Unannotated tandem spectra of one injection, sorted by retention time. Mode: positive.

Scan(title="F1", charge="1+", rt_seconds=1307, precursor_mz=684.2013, msms=[(149.0447, 33), (207.0320, 8), (221.0842, 45), (225.0427, 29), (239.0949, 15), (266.9989, 9), (281.0511, 18), (285.0096, 20), (299.0616, 14), (341.0174, 100), (355.0698, 63), (359.0284, 78), (400.9844, 17), (429.0883, 30)])

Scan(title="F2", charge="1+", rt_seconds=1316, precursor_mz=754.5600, msms=[(361.2650, 16), (362.2393, 29), (363.2567, 19), (392.2709, 67), (393.2513, 100), (394.2578, 52), (613.4975, 50), (695.4633, 4), (736.6110, 28)])

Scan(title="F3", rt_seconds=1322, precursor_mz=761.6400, msms=[(184.0169, 100), (185.0128, 29), (186.0249, 11), (743.5764, 21)])

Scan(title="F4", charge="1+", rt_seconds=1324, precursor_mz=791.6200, msms=[(124.9998, 4), (184.0733, 100), (185.0769, 29), (186.0777, 18)])

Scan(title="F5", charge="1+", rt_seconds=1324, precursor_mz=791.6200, msms=[(183.9988, 100), (185.0045, 28), (186.0168, 14), (502.8697, 3), (576.5233, 5), (762.1642, 7), (781.7602, 8), (782.6489, 5)])

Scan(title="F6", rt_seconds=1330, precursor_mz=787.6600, msms=[(184.0007, 100), (184.9946, 25), (186.1005, 9), (769.5923, 24)])

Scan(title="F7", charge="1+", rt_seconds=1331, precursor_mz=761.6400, msms=[(184.0296, 100), (185.0318, 28), (186.0046, 10), (615.6407, 3), (637.5462, 7), (743.6315, 18)])

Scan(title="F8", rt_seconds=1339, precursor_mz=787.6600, msms=[(184.0458, 100), (185.0526, 25), (186.1175, 10), (768.6506, 4), (769.6786, 23)])

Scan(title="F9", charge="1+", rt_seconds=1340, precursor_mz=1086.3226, msms=[(268.8970, 9), (280.9222, 27), (284.8568, 8), (299.0191, 8), (340.9873, 16), (354.9621, 100), (370.9717, 16), (428.9587, 54), (502.9515, 36), (577.0991, 15), (1026.0264, 8), (1035.8423, 10), (1037.0507, 71), (1051.1996, 26)])

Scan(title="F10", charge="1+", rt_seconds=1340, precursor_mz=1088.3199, msms=[(250.9363, 12), (281.0102, 15), (354.9686, 100), (356.0659, 30), (357.1843, 23), (371.1283, 17), (429.0489, 57), (430.0732, 18), (431.0538, 29), (503.0054, 46), (505.0596, 25), (1037.6034, 14), (1039.0751, 93), (1053.1399, 25)])

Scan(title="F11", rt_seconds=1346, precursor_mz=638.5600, msms=[(337.2622, 8), (338.2454, 14), (339.2444, 18), (340.2227, 15), (341.2652, 12), (603.4662, 100), (620.7989, 9), (621.5008, 88)])

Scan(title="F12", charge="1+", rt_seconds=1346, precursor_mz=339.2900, msms=[(81.0496, 15), (95.0414, 25), (97.1098, 15), (109.0189, 19), (111.1049, 12), (121.0430, 22), (123.0215, 11), (135.0165, 34), (149.0385, 21), (163.0489, 10), (164.9678, 12), (247.1968, 56), (265.2067, 100), (321.2556, 13)])

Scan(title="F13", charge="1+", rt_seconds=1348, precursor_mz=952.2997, msms=[(236.9803, 24), (311.0213, 5), (607.0085, 5), (681.0236, 12), (902.5061, 26), (903.1324, 100)])

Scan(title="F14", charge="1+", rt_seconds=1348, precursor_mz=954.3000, msms=[(163.0603, 4), (223.0639, 5), (237.0794, 100), (238.0798, 23), (239.0758, 19), (311.0976, 5)])

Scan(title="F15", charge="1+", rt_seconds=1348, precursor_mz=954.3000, msms=[(237.0914, 13), (238.1017, 4), (239.0624, 3), (683.2484, 7), (904.3644, 19), (905.2222, 100)])

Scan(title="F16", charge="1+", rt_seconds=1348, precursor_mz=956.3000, msms=[(163.0603, 5), (223.0639, 4), (237.0792, 100), (238.0796, 39), (239.0757, 48), (240.0771, 9), (241.0719, 3), (311.0975, 5), (313.0949, 5)])

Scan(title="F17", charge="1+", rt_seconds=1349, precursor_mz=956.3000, msms=[(236.9986, 13), (238.0731, 6), (239.0363, 6), (683.2036, 5), (684.2118, 3), (685.1192, 5), (905.5293, 4), (906.5913, 32), (907.2034, 100)])

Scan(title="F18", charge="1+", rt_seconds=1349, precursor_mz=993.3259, msms=[(591.6683, 23), (603.3855, 24), (695.3484, 21), (698.3855, 16), (808.5884, 17), (811.1044, 22), (817.4103, 16), (836.8127, 28), (853.5247, 29), (861.7633, 16), (933.5695, 34), (948.8065, 15), (963.1343, 34), (975.7050, 100)])

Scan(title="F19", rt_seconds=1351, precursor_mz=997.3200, msms=[(356.0858, 76), (411.1292, 38), (484.5862, 30), (487.3809, 54), (618.3408, 29), (716.7397, 65), (755.7275, 67), (767.7661, 40), (858.6904, 31), (867.9224, 29), (912.7736, 29), (935.8699, 48), (936.7429, 100), (951.1741, 28)])

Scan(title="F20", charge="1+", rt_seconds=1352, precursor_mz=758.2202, msms=[(147.0656, 18), (149.0448, 64), (184.0733, 16), (221.0844, 51), (225.0429, 31), (239.0951, 17), (281.0512, 100), (299.0617, 76), (341.0177, 75), (344.9765, 17), (355.0700, 52), (359.0286, 57), (415.0369, 63), (429.0886, 21)])

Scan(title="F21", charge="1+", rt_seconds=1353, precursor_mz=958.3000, msms=[(236.9540, 7), (237.9815, 7), (238.9619, 8), (685.0767, 4), (686.0724, 3), (687.0954, 4), (703.3725, 4), (704.4409, 9), (821.5833, 3), (907.3359, 5), (908.3519, 23), (909.1036, 100)])

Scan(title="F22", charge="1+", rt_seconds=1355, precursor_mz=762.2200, msms=[(183.9802, 36), (280.9966, 64), (281.9782, 50), (282.9606, 97), (284.0569, 29), (284.9658, 20), (300.9806, 22), (430.9995, 68), (432.0172, 31), (433.0135, 32), (505.0368, 100), (506.0360, 65), (506.9932, 89), (638.6021, 79)])

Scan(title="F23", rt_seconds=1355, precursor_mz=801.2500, msms=[(184.0565, 100), (185.0105, 16), (782.6481, 19), (783.6598, 4)])

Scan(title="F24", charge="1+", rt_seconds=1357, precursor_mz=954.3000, msms=[(163.0603, 3), (223.0633, 5), (237.0793, 100), (238.0798, 23), (239.0758, 18), (311.0974, 5)])

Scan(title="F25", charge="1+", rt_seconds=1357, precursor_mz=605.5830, msms=[(299.2719, 76), (300.2397, 3), (345.3040, 4), (346.3479, 63), (569.5779, 4), (570.5536, 100), (588.5176, 95)])

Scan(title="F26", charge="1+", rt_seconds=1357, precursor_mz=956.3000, msms=[(163.0606, 4), (223.0636, 4), (237.0792, 100), (238.0797, 39), (239.0757, 46), (240.0766, 7), (241.0735, 3), (311.0962, 5)])

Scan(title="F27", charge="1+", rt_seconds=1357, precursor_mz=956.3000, msms=[(237.0761, 9), (238.0573, 7), (239.0512, 10), (684.3533, 3), (685.2649, 5), (703.5717, 5), (905.4246, 4), (906.5685, 24), (907.2408, 100)])

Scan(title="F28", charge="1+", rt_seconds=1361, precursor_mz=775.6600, msms=[(184.0475, 100), (185.0150, 27), (186.1275, 11), (756.7478, 5), (757.7127, 18)])

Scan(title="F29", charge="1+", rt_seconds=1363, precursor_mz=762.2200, msms=[(281.0589, 70), (282.0842, 61), (283.0530, 100), (284.1088, 33), (285.0385, 37), (294.2851, 26), (343.0126, 30), (431.0628, 82), (432.1803, 29), (433.1445, 57), (505.0858, 78), (506.0892, 95), (507.1049, 94), (638.5855, 96)])

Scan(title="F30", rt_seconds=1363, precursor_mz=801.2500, msms=[(183.9742, 100), (184.9825, 17), (782.6226, 18), (783.6392, 7)])

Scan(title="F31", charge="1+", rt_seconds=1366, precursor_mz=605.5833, msms=[(264.2655, 4), (265.2236, 3), (299.1787, 77), (300.2393, 4), (346.2599, 65), (545.4113, 4), (569.6278, 9), (570.4780, 100), (586.4451, 3), (587.4958, 27), (588.4510, 97)])

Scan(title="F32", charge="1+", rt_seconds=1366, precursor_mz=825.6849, msms=[(184.0262, 100), (642.5937, 3), (765.5924, 14), (766.5646, 31), (807.6500, 24)])

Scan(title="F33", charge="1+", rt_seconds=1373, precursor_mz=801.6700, msms=[(184.0432, 100), (185.0238, 19), (186.0848, 5), (782.6873, 10), (783.6669, 13)])

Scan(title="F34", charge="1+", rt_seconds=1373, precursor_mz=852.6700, msms=[(184.0077, 100), (185.0122, 22), (186.0175, 7), (669.3334, 7), (792.5992, 10), (793.6385, 12)])

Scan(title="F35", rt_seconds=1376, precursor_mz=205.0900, msms=[(104.0705, 81), (105.0736, 27), (109.0989, 20), (117.1119, 25), (121.1052, 19), (135.1176, 20), (163.9684, 100), (182.9668, 38)])

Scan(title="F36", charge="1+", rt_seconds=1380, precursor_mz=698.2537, msms=[(147.0656, 13), (149.0449, 50), (167.0555, 6), (207.0324, 19), (209.0117, 5), (221.0845, 100), (225.0430, 62), (239.0951, 33), (281.0513, 40), (295.1032, 34), (299.0618, 29), (313.1138, 4), (355.0703, 11), (369.1218, 15)])

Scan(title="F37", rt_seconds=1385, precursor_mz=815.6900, msms=[(184.0187, 100), (184.9988, 29), (185.9986, 9), (796.6190, 7), (797.6122, 33)])

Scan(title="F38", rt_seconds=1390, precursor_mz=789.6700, msms=[(184.0023, 100), (184.9934, 20), (186.0320, 4), (770.5839, 13), (771.5969, 13)])

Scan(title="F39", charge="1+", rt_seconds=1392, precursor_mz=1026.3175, msms=[(163.0608, 3), (207.0679, 3), (223.0638, 4), (237.0792, 100), (238.0796, 21), (239.0756, 16), (311.1004, 4)])

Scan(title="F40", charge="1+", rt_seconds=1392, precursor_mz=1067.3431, msms=[(776.0880, 5), (900.3069, 6), (921.8781, 3), (955.8439, 11), (956.4961, 37), (1011.4427, 31), (1012.4945, 100), (1035.4479, 3)])

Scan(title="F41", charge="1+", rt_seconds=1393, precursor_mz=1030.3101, msms=[(163.0604, 6), (223.0632, 7), (237.0791, 100), (238.0797, 40), (239.0756, 45), (240.0775, 5), (311.0968, 5), (313.0964, 4)])

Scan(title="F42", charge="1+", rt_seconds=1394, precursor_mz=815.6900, msms=[(184.0501, 100), (185.0633, 28), (186.0645, 9), (797.7759, 33)])

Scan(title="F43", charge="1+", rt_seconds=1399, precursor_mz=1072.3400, msms=[(429.1045, 54), (727.5746, 38), (812.5690, 35), (857.3594, 43), (886.1429, 43), (929.9321, 42), (977.7228, 32), (982.7076, 55), (1011.7880, 44), (1012.7927, 53), (1025.8384, 100), (1042.6002, 34), (1053.7466, 69), (1054.7141, 41)])

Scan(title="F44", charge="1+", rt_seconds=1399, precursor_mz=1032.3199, msms=[(237.0792, 100), (238.0801, 55), (239.0760, 74), (240.0768, 15), (241.0737, 6), (250.8271, 5), (313.0970, 6), (369.2996, 5), (529.0089, 5), (529.1988, 5), (687.3200, 5), (832.5007, 5), (920.6862, 6), (953.8336, 6)])

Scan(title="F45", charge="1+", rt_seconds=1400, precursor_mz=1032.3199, msms=[(237.0174, 4), (239.0276, 5), (761.2294, 4), (981.6595, 7), (983.0593, 100), (983.7460, 4)])

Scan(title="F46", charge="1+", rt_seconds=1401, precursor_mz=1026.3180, msms=[(236.9899, 15), (311.0840, 3), (681.2253, 3), (755.1473, 9), (976.2422, 12), (977.1551, 100)])

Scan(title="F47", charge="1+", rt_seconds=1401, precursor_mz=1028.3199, msms=[(223.0646, 6), (237.0792, 100), (238.0795, 23), (239.0758, 18), (311.1011, 6), (922.1864, 3)])

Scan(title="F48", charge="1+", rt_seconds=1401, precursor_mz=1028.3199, msms=[(237.0548, 12), (757.0598, 8), (978.3295, 16), (979.1923, 100)])

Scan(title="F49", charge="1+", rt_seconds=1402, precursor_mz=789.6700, msms=[(184.0265, 100), (184.9888, 25), (186.0108, 8), (770.7103, 5), (771.6466, 18)])

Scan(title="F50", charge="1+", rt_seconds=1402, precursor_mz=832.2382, msms=[(147.0657, 8), (149.0449, 32), (221.0845, 46), (225.0430, 17), (239.0953, 15), (266.9990, 9), (281.0513, 44), (285.0099, 20), (299.0619, 32), (341.0179, 24), (355.0702, 100), (359.0289, 20), (400.9848, 12), (415.0371, 25)])

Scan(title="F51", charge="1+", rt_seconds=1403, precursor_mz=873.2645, msms=[(393.1691, 7), (504.1425, 7), (529.2454, 13), (689.5414, 20), (710.6245, 11), (731.7466, 8), (812.8287, 15), (813.7244, 100), (814.6461, 66), (826.7885, 15), (835.6617, 22), (854.6674, 52), (855.6831, 24), (856.7280, 18)])

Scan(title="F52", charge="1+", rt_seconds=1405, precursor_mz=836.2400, msms=[(146.9816, 13), (149.0447, 11), (221.0843, 11), (281.0508, 9), (283.0484, 9), (301.0588, 8), (355.0702, 9), (356.0701, 10), (357.0673, 21), (358.0669, 8), (652.6002, 100), (653.6036, 32), (776.5933, 42), (777.5966, 13)])

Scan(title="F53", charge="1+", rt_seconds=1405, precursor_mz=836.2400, msms=[(355.0515, 6), (356.0368, 7), (357.0095, 14), (358.0813, 6), (358.9996, 4), (652.5368, 7), (776.5433, 100), (777.5317, 52)])

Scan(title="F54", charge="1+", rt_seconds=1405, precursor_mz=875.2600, msms=[(639.4269, 13), (692.6740, 100), (809.6354, 3), (815.5530, 15), (816.5944, 9), (817.4274, 4), (828.0032, 6), (835.6909, 6), (836.7988, 7), (843.7999, 3), (856.6341, 6), (857.8132, 3)])

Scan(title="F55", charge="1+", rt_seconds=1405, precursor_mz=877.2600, msms=[(184.0733, 100), (185.0769, 3), (692.5396, 5), (693.5441, 22), (694.5408, 28)])

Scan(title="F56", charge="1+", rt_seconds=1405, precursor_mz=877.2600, msms=[(184.0212, 14), (442.8328, 4), (639.4965, 3), (641.4355, 4), (692.6047, 10), (693.4965, 94), (694.5158, 100), (817.4878, 19), (818.4406, 11), (858.5973, 5), (859.6321, 5), (868.9833, 3)])

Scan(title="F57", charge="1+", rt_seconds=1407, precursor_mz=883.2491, msms=[(464.3735, 100), (524.2333, 21), (821.8669, 23), (822.5756, 55), (823.6434, 69), (824.5911, 54), (835.6599, 24), (836.7380, 22), (846.6010, 50), (847.6788, 23), (850.8400, 30), (853.6674, 22), (864.7044, 50), (865.7532, 53)])

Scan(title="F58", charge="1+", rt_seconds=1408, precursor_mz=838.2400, msms=[(146.9817, 14), (632.6310, 3), (652.5972, 6), (653.6022, 19), (654.6084, 100), (777.5962, 5), (778.6019, 47)])

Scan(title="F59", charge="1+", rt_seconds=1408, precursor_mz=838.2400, msms=[(355.9814, 4), (356.9781, 10), (357.9766, 7), (358.9919, 7), (654.5095, 5), (777.6580, 14), (778.5368, 100), (779.5021, 26)])

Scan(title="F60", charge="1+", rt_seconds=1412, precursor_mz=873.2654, msms=[(309.2299, 13), (692.7053, 12), (699.7155, 11), (740.5957, 10), (812.9679, 52), (813.7038, 100), (814.7310, 75), (826.6357, 15), (829.6226, 12), (836.9077, 12), (838.7628, 21), (854.7482, 68), (855.5328, 39), (856.6162, 10)])

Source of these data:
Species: Homo sapiens
MS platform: LTQ Velos ETD
Study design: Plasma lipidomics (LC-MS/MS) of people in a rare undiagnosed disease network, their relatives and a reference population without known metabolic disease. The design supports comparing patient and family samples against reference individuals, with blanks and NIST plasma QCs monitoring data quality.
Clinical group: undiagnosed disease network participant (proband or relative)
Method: LC-MS/MS lipidomics positive mode
Material: blood plasma
Title: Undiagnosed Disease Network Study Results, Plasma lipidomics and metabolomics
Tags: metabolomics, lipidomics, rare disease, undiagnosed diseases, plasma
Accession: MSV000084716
